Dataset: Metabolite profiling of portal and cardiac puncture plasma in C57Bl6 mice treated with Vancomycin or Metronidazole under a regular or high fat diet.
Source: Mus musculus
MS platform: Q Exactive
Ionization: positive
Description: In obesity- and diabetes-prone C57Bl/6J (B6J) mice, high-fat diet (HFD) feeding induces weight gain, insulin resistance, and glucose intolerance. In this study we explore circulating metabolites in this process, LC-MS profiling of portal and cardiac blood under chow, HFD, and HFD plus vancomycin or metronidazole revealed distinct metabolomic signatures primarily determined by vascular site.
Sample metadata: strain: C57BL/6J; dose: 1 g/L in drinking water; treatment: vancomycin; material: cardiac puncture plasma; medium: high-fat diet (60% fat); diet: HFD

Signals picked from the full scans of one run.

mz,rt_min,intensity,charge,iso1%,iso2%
124.086,8.19,1.8e5,-,-,-
167.021,8.20,2.2e6,1,9,8
337.107,8.20,6.8e5,1,9,-
527.139,8.20,4.5e5,-,-,-
272.206,8.20,2.8e5,-,-,-
526.120,8.20,2.4e5,1,20,-
123.080,8.20,2.0e5,-,-,-
101.070,8.20,2.5e6,1,3,-
168.005,8.20,7.4e5,-,-,-
127.049,8.20,5.0e5,-,-,-
222.987,8.20,3.5e5,-,-,-
543.113,8.20,3.1e5,-,-,-
148.073,8.20,2.3e6,1,4,-
171.075,8.20,1.2e6,-,-,-
186.028,8.20,4.1e5,-,-,-
193.057,8.20,2.1e5,-,-,-
510.146,8.20,2.0e5,-,-,-
316.128,8.20,1.7e5,-,-,-
409.112,8.20,1.7e5,-,-,-
488.164,8.21,1.1e6,1,32,-
359.088,8.21,5.9e5,-,-,-
247.165,8.21,1.0e6,-,-,-
170.055,8.21,5.3e5,-,-,-
293.143,8.21,2.1e5,-,-,-
161.091,8.21,2.0e5,-,-,-
186.034,8.22,2.3e6,1,12,-
132.101,8.22,1.1e6,-,-,-
219.096,8.22,8.7e5,-,-,-
102.054,8.22,3.2e5,-,-,-
154.097,8.22,2.7e5,-,-,-
203.138,8.22,8.7e5,-,-,-
244.585,8.22,7.0e5,-,-,-
148.081,8.22,5.2e5,-,-,-
135.101,8.23,2.9e5,-,-,-
375.062,8.23,2.9e5,-,-,-
100.075,8.23,2.3e5,-,-,-
129.065,8.23,2.2e5,-,-,-
192.042,8.23,1.8e5,-,-,-
291.161,8.23,6.3e5,-,-,-
231.132,8.24,2.3e5,-,-,-
147.083,8.24,1.0e6,-,-,-
128.070,8.24,1.9e5,-,-,-
506.203,8.25,2.1e5,-,-,-
138.052,8.25,7.3e5,-,-,-
240.100,8.25,5.8e5,1,16,-
157.096,8.25,1.8e5,-,-,-
160.033,8.26,5.3e5,-,-,-
222.015,8.26,1.9e5,-,-,-
217.128,8.27,4.8e5,-,-,-
382.116,8.27,6.5e5,1,20,-
220.018,8.27,4.8e5,-,-,-
518.816,8.27,4.3e5,-,-,-
449.128,8.27,2.4e5,-,-,-
172.058,8.28,8.4e5,2,24,-
276.178,8.28,3.4e5,-,-,-
413.320,8.28,1.9e5,-,-,-
398.090,8.28,8.4e5,1,18,10
90.976,8.28,2.0e5,-,-,-
186.057,8.29,6.9e5,1,14,-
104.102,8.30,1.3e6,-,-,-
148.113,8.33,2.1e5,-,-,-
207.205,8.33,5.2e5,1,11,-
105.103,8.33,1.4e6,1,7,-
243.181,8.33,8.6e5,1,18,36
199.156,8.33,3.8e5,-,-,-
365.114,8.37,1.9e6,1,22,4
357.294,8.40,7.5e5,1,17,-
540.327,8.40,1.2e6,2,56,-
385.289,8.41,6.5e5,-,-,-
162.075,8.41,1.9e5,-,-,-
276.142,8.41,1.1e6,1,12,-
541.329,8.41,2.6e5,-,-,-
133.073,8.42,1.8e6,-,-,-
379.173,8.42,6.0e5,1,24,-
288.142,8.42,2.4e5,-,-,-
375.713,8.42,7.3e5,2,53,-
123.080,8.42,2.3e5,1,15,-
140.995,8.44,9.1e5,-,-,-
155.061,8.44,8.5e5,-,-,-
143.958,8.44,7.6e5,-,-,-
163.132,8.44,7.5e5,-,-,-
163.122,8.44,4.3e5,-,-,-
202.074,8.44,4.3e5,2,20,-
172.030,8.44,3.4e5,-,-,-
141.982,8.44,3.1e5,-,-,-
137.050,8.44,2.3e5,-,-,-
145.169,8.44,2.2e5,-,-,-
155.055,8.44,2.2e5,-,-,-
184.071,8.44,1.7e5,-,-,-
301.100,8.44,3.3e5,-,-,-
612.796,8.44,2.4e5,-,-,-
520.336,8.44,1.8e5,-,-,-
265.149,8.44,1.7e5,-,-,-
307.108,8.45,3.3e5,-,-,-
185.988,8.45,2.8e5,-,-,-
163.964,8.45,2.2e5,-,-,-
112.017,8.45,2.0e5,-,-,-
205.081,8.45,4.2e5,-,-,-
152.021,8.45,3.2e5,-,-,-
111.020,8.45,3.1e5,-,-,-
131.533,8.45,2.9e5,-,-,-
264.141,8.45,2.8e5,-,-,-
286.123,8.45,2.1e5,-,-,-
275.026,8.45,2.0e5,-,-,-
90.054,8.46,2.7e6,1,4,-
547.264,8.46,1.0e6,1,20,-
114.066,8.46,6.8e5,-,-,-
234.000,8.46,4.9e5,-,-,-
525.282,8.46,3.8e5,-,-,-
438.176,8.46,3.2e5,-,-,-
496.336,8.46,3.1e5,-,-,-
100.075,8.46,2.2e5,-,-,-
87.078,8.46,1.9e5,-,-,-
132.530,8.46,1.8e5,-,-,-
678.330,8.46,6.4e5,1,26,-
176.040,8.46,5.0e5,-,-,-
432.168,8.46,2.9e5,-,-,-
334.183,8.47,1.8e5,-,-,-
235.996,8.47,1.7e5,-,-,-
180.571,8.47,6.1e5,2,34,-
172.058,8.47,4.6e5,-,-,-
126.054,8.47,2.6e5,-,-,-
145.954,8.48,4.5e5,-,-,-
146.979,8.48,3.6e5,-,-,-
518.314,8.48,2.0e5,2,57,-
186.980,8.48,1.9e6,-,-,-
347.147,8.48,9.3e5,1,21,-
361.138,8.48,6.5e5,-,-,-
139.987,8.49,6.6e5,-,-,-
161.969,8.49,3.2e5,-,-,-
188.977,8.49,3.0e5,-,-,-
196.153,8.49,1.7e5,-,-,-
142.990,8.49,2.9e5,-,-,-
257.201,8.50,8.1e5,2,31,-
491.204,8.50,4.8e5,1,27,-
190.117,8.50,3.3e5,-,-,-
228.006,8.50,2.9e5,-,-,-
513.186,8.50,2.5e5,1,25,-
189.122,8.51,8.9e5,-,-,-
217.103,8.51,1.8e5,-,-,-
385.289,8.51,2.8e5,-,-,-
140.961,8.51,1.9e5,-,-,-
113.070,8.52,2.3e5,-,-,-
220.065,8.52,2.4e5,-,-,-
292.705,8.52,2.4e5,-,-,-
583.399,8.52,1.9e5,-,-,-
177.099,8.52,2.1e5,-,-,-
198.084,8.53,2.5e6,1,6,-
214.058,8.53,4.7e5,-,-,-
292.203,8.54,7.2e5,1,7,-
146.080,8.54,6.8e5,-,-,-
301.209,8.54,1.9e5,2,30,-
562.339,8.55,1.4e6,2,61,-
226.011,8.55,6.8e5,-,-,-
241.057,8.55,4.0e5,1,11,-
257.030,8.55,3.3e5,1,15,10
181.987,8.55,3.0e5,-,-,-
387.305,8.55,2.4e5,1,23,-
153.570,8.55,2.4e5,-,-,-
139.122,8.56,2.5e5,-,-,-
288.103,8.59,3.8e5,1,17,-
154.066,8.59,3.3e5,2,15,-
144.555,8.59,2.5e5,-,-,-
194.095,8.59,2.2e5,-,-,-
343.085,8.60,1.6e6,1,16,9
104.106,8.60,1.2e6,-,-,-
327.111,8.60,1.2e6,1,15,2
609.251,8.60,1.8e5,1,40,-
198.086,8.61,4.4e5,-,-,-
90.054,8.61,3.6e5,-,-,-
110.008,8.62,4.6e5,-,-,-
221.168,8.63,1.4e6,2,26,-
216.062,8.63,8.3e5,1,6,-
255.089,8.64,3.4e5,1,11,-
144.101,8.64,1.8e5,-,-,-
112.005,8.65,5.1e5,-,-,-
262.126,8.65,4.4e5,1,13,-
245.159,8.65,2.6e5,1,10,-
584.352,8.66,1.4e6,1,23,-
130.016,8.66,1.1e6,-,-,-
151.027,8.66,2.1e5,-,-,-
253.182,8.67,2.8e5,2,30,-
256.211,8.68,6.7e5,-,-,-
100.111,8.68,1.7e5,-,-,-
223.987,8.68,9.5e5,1,21,28
111.009,8.69,1.3e6,1,10,4
82.537,8.69,8.5e5,-,-,-
584.854,8.69,8.5e5,-,-,-
194.058,8.69,4.9e5,-,-,-
284.206,8.69,3.5e5,2,30,-
268.958,8.69,3.2e5,-,-,-
129.019,8.69,1.4e6,-,-,-
146.029,8.69,6.5e5,-,-,-
170.045,8.69,6.2e5,-,-,-
123.040,8.69,4.8e5,1,15,20
291.974,8.69,4.7e5,-,-,-
112.006,8.69,1.4e6,1,4,4
114.558,8.69,6.0e5,-,-,-
261.142,8.69,3.6e5,-,-,-
94.545,8.69,3.1e5,-,-,-
355.977,8.69,2.9e5,-,-,-
292.975,8.69,1.8e5,-,-,-
177.995,8.70,2.5e5,-,-,-
155.029,8.70,2.2e5,-,-,-
152.038,8.70,2.0e6,-,-,-
193.061,8.70,3.4e5,1,19,9
85.028,8.70,3.2e5,-,-,-
244.211,8.71,1.7e6,1,14,-
82.013,8.71,4.3e5,-,-,-
140.999,8.71,3.9e5,-,-,-
118.064,8.71,2.5e5,-,-,-
126.054,8.71,2.3e5,-,-,-
94.546,8.71,2.2e5,-,-,-
100.024,8.71,1.8e5,-,-,-
95.043,8.71,4.6e5,-,-,-
276.117,8.72,7.6e5,1,15,-
205.120,8.73,1.3e6,-,-,-
85.028,8.73,8.9e5,-,-,-
152.032,8.73,2.7e5,-,-,-
167.030,8.73,2.3e5,-,-,-
239.147,8.74,2.4e5,-,-,-
128.070,8.74,2.1e5,-,-,-
100.111,8.74,2.2e5,-,-,-
242.077,8.74,2.0e5,-,-,-
282.098,8.74,1.8e5,-,-,-
167.153,8.74,1.7e5,-,-,-
205.120,8.75,1.1e6,-,-,-
562.840,8.75,1.8e5,-,-,-
145.049,8.75,6.6e5,-,-,-
330.146,8.75,1.9e5,-,-,-
407.235,8.75,1.8e5,-,-,-
166.052,8.76,2.6e6,-,-,-
226.103,8.76,8.9e5,-,-,-
193.062,8.76,2.0e5,-,-,-
129.065,8.76,5.6e5,-,-,-
196.153,8.77,2.1e5,-,-,-
248.147,8.77,1.1e6,-,-,-
606.867,8.77,9.9e5,2,41,-
195.122,8.77,7.7e5,-,-,-
306.152,8.77,2.1e5,-,-,-
148.132,8.78,3.1e5,-,-,-
140.995,8.78,1.7e5,-,-,-
272.206,8.78,3.0e5,-,-,-
167.012,8.79,2.3e6,-,-,-
110.008,8.79,2.1e6,-,-,-
262.163,8.79,1.2e6,1,15,-
75.099,8.79,5.3e5,-,-,-
606.365,8.79,1.5e6,-,-,-
188.034,8.80,1.8e5,-,-,-
110.008,8.82,1.2e6,-,-,-
147.120,8.82,2.0e6,1,3,-
75.099,8.83,5.0e5,-,-,-
132.137,8.83,3.2e5,-,-,-
257.975,8.83,2.2e5,1,19,-
280.991,8.83,2.0e5,-,-,-
221.168,8.84,2.9e5,-,-,-
173.077,8.85,3.9e5,1,8,-
111.038,8.86,5.9e5,-,-,-
102.033,8.86,5.6e5,-,-,-
84.959,8.87,2.7e6,-,-,-
81.017,8.87,2.6e5,-,-,-
152.946,8.87,7.5e5,-,-,-
84.959,8.88,2.5e6,-,-,-
99.531,8.88,4.1e5,-,-,-
185.022,8.88,1.5e6,1,7,-
102.033,8.88,7.9e5,-,-,-
255.942,8.89,6.7e5,-,-,-
129.978,8.89,4.1e5,-,-,-
296.968,8.90,3.9e5,-,-,-
214.916,8.90,3.8e5,-,-,-
232.926,8.90,3.0e5,-,-,-
125.020,8.90,2.5e5,-,-,-
585.355,8.90,2.2e5,-,-,-
300.199,8.90,2.0e5,-,-,-
111.038,8.90,1.1e6,-,-,-
248.147,8.90,1.9e6,-,-,-
122.546,8.90,8.2e5,-,-,-
171.004,8.90,3.5e5,-,-,-
163.109,8.91,2.6e6,-,-,-
75.099,8.91,5.7e5,-,-,-
193.973,8.91,5.3e5,-,-,-
273.953,8.91,4.5e5,-,-,-
584.854,8.91,2.3e5,-,-,-
84.959,8.91,2.8e6,-,-,-
323.215,8.91,1.1e6,1,9,-
102.033,8.91,8.3e5,1,14,-
200.067,8.91,7.9e5,-,-,-
159.986,8.91,2.5e5,-,-,-
240.179,8.91,2.5e5,-,-,-
639.956,8.91,2.1e5,-,-,-
628.377,8.92,1.6e6,2,64,-
345.197,8.92,4.8e5,-,-,-
249.151,8.92,2.7e5,-,-,-
391.281,8.92,3.6e5,-,-,-
639.947,8.93,1.9e5,-,-,-
629.380,8.93,4.6e5,-,-,-
103.130,8.94,2.7e5,-,-,-
102.033,8.94,7.4e5,-,-,-
143.153,8.94,3.2e5,-,-,-
170.957,8.94,2.3e5,-,-,-
145.169,8.94,2.2e5,-,-,-
90.525,8.95,3.3e5,-,-,-
243.181,8.96,8.8e5,2,29,-
139.122,8.96,2.7e5,-,-,-
239.147,8.96,2.5e5,-,-,-
141.065,8.97,1.7e6,1,8,-
208.038,8.97,1.0e6,1,10,-
245.074,8.97,3.5e5,-,-,-
114.091,8.97,1.9e5,-,-,-
176.164,8.98,1.2e6,1,13,-
146.979,8.98,2.9e5,-,-,-
90.525,8.98,2.0e5,-,-,-
341.288,8.99,6.8e5,1,19,-
139.097,9.00,2.0e5,-,-,-
606.365,9.01,4.4e5,2,67,-
102.033,9.02,3.0e5,-,-,-
650.390,9.04,1.3e6,-,-,-
102.033,9.05,2.8e5,-,-,-
650.892,9.06,8.2e5,2,47,-
156.041,9.07,1.8e6,1,6,-
119.091,9.08,8.6e5,-,-,-
258.142,9.08,2.0e5,-,-,-
202.037,9.08,1.8e5,-,-,-
119.083,9.09,2.2e6,1,8,-
273.119,9.09,7.1e5,-,-,-
294.211,9.09,4.5e5,-,-,-
159.987,9.09,1.9e5,-,-,-
158.039,9.10,1.8e5,-,-,-
173.200,9.12,2.3e5,-,-,-
102.127,9.13,2.7e6,-,-,-
276.201,9.13,2.0e6,1,12,-
628.879,9.14,3.3e5,2,49,-
140.999,9.15,4.2e5,-,-,-
673.405,9.15,3.3e5,-,-,-
103.130,9.15,2.0e5,-,-,-
159.123,9.15,1.5e6,1,7,-
214.084,9.16,1.9e5,-,-,-
141.113,9.17,3.0e5,1,5,-
100.075,9.17,2.1e5,-,-,-
454.280,9.17,1.8e5,-,-,-
672.403,9.17,1.1e6,2,66,-
278.216,9.18,3.5e5,1,14,-
157.169,9.20,2.8e6,1,10,-
245.074,9.20,3.1e5,-,-,-
243.181,9.20,2.6e5,2,31,-
173.077,9.22,3.4e5,-,-,-
140.105,9.22,7.3e5,-,-,-
75.100,9.22,4.3e5,-,-,-
229.117,9.23,3.4e5,1,14,-
174.134,9.26,6.2e5,-,-,-
650.892,9.26,2.6e5,-,-,-
217.153,9.26,1.7e5,-,-,-
276.099,9.26,1.7e5,-,-,-
241.029,9.28,5.6e5,1,8,-
110.581,9.28,2.0e5,-,-,-
140.606,9.28,8.7e5,-,-,-
279.202,9.28,6.3e5,-,-,-
140.603,9.28,2.5e5,-,-,-
95.060,9.28,2.2e5,-,-,-
694.415,9.29,7.9e5,2,61,-
371.210,9.29,3.6e5,1,19,-
158.091,9.30,2.6e5,-,-,-
349.228,9.31,2.7e6,1,12,2
197.100,9.31,1.2e6,-,-,-
176.115,9.31,1.2e6,1,7,-
130.097,9.31,3.6e5,-,-,-
468.956,9.31,2.7e5,-,-,-
177.122,9.31,2.8e5,-,-,-
158.091,9.32,2.2e5,-,-,-
287.140,9.33,4.6e5,-,-,-
189.133,9.33,3.3e5,-,-,-
469.291,9.33,2.1e5,-,-,-
84.959,9.34,5.2e5,-,-,-
322.152,9.36,4.2e5,-,-,-
110.071,9.41,8.6e5,-,-,-
170.024,9.41,2.2e5,-,-,-
200.040,9.41,2.1e5,-,-,-
157.073,9.42,2.5e5,-,-,-
178.058,9.42,2.3e6,-,-,-
716.428,9.42,5.2e5,2,69,-
84.959,9.42,4.1e5,-,-,-
115.086,9.43,9.9e5,1,6,-
70.065,9.43,1.9e5,-,-,-
72.080,9.43,5.8e5,-,-,-
194.032,9.43,2.7e5,-,-,-
89.107,9.43,9.8e5,-,-,-
212.102,9.44,5.1e5,1,11,-
483.631,9.44,4.6e5,3,67,-
84.959,9.44,4.0e5,-,-,-
155.078,9.44,3.0e5,-,-,-
89.107,9.47,1.7e6,1,5,-
72.080,9.47,1.2e6,-,-,-
84.959,9.47,4.3e5,-,-,-
129.101,9.49,2.1e5,-,-,-
84.080,9.49,2.9e5,-,-,-
72.080,9.50,7.4e5,-,-,-
110.071,9.51,5.4e5,-,-,-
221.148,9.51,3.8e5,-,-,-
115.086,9.51,8.5e5,-,-,-
498.975,9.52,2.1e5,-,-,-
